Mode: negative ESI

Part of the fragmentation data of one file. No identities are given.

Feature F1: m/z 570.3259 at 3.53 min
|| Peak m/z || intensity ||
|| 570.326 || 1000 ||
|| 415.195 || 789 ||
|| 416.197 || 141 ||
|| 417.199 || 25 ||

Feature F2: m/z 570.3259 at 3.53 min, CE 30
|| Peak m/z || intensity ||
|| 96.860 || 1000 ||
|| 362.267 || 942 ||

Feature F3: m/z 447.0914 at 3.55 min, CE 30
|| Peak m/z || intensity ||
|| 111.006 || 1000 ||
|| 173.006 || 497 ||
|| 96.862 || 183 ||
|| 154.996 || 148 ||
|| 85.027 || 100 ||

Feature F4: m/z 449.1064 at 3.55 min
|| Peak m/z || intensity ||
|| 449.107 || 1000 ||
|| 447.092 || 987 ||

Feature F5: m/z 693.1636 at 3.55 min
|| Peak m/z || intensity ||
|| 693.165 || 1000 ||

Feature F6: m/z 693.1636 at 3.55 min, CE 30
|| Peak m/z || intensity ||
|| 285.038 || 1000 ||
|| 489.102 || 253 ||

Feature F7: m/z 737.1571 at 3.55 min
|| Peak m/z || intensity ||
|| 737.159 || 1000 ||

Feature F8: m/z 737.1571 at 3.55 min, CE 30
|| Peak m/z || intensity ||
|| 285.039 || 1000 ||
|| 96.863 || 642 ||
|| 96.856 || 249 ||
|| 489.104 || 201 ||

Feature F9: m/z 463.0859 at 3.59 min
|| Peak m/z || intensity ||
|| 187.095 || 1000 ||
|| 463.086 || 404 ||
|| 188.098 || 72 ||

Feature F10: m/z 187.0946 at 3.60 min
|| Peak m/z || intensity ||
|| 187.095 || 1000 ||

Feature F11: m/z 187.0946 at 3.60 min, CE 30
|| Peak m/z || intensity ||
|| 125.094 || 1000 ||
|| 187.095 || 473 ||
|| 97.063 || 86 ||
|| 143.105 || 69 ||

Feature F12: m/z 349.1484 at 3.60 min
|| Peak m/z || intensity ||
|| 349.148 || 1000 ||
